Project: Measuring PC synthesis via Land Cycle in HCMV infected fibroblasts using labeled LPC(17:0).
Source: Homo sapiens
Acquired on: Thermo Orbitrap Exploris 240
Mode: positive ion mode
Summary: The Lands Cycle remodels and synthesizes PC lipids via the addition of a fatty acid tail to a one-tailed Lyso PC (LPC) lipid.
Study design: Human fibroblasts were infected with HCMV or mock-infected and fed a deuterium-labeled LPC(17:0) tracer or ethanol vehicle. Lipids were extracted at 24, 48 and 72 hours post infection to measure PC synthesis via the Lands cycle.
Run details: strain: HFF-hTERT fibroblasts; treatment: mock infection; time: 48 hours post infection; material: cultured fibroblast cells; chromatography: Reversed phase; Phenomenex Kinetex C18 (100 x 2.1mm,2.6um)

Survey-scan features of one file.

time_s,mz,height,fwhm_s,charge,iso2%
389,273.0910,1.9e5,4,-,-
389,997.4993,1.4e5,4,-,-
389,887.4996,1.3e5,6,-,-
389,421.3651,1.1e5,3,-,-
389,485.2727,1.0e5,35,-,-
389,819.5128,6.3e5,6,-,-
389,734.4969,5.1e5,13,-,-
389,750.5044,4.2e5,13,1,-
389,959.7503,3.4e5,4,1,-
389,876.6687,3.3e5,4,1,-
389,502.3526,2.8e5,11,-,-
389,824.5797,2.6e5,21,1,-
389,809.5436,2.5e5,5,1,-
389,554.5141,2.4e5,6,-,-
389,640.5874,1.9e5,4,1,-
389,814.4993,1.8e5,5,-,-
389,736.5829,1.6e5,6,-,-
389,395.2259,1.6e5,28,-,-
389,845.6381,1.5e5,5,-,-
389,834.2392,1.4e5,31,-,-
389,521.3666,1.2e5,9,-,-
389,831.6284,1.0e5,9,-,-
390,757.5375,4.7e5,8,1,-
390,699.5409,4.5e5,6,1,-
390,785.5438,2.5e5,4,1,-
390,895.5313,2.1e5,8,-,-
390,650.5113,1.4e5,5,-,-
390,731.5303,1.4e5,4,-,-
390,785.5135,8.9e4,8,-,-
390,790.4989,1.6e5,5,1,-
390,813.4943,1.6e5,9,-,-
390,772.4919,1.3e5,6,-,-
390,572.4364,1.2e5,11,-,-
390,862.4798,1.1e5,4,-,-
390,758.4721,1.1e5,3,-,-
390,785.4662,1.1e5,8,-,-
391,679.5637,3.6e5,6,-,-
391,749.5141,1.4e5,6,-,-
391,479.3198,1.3e5,17,-,-
391,555.5176,1.0e5,5,-,-
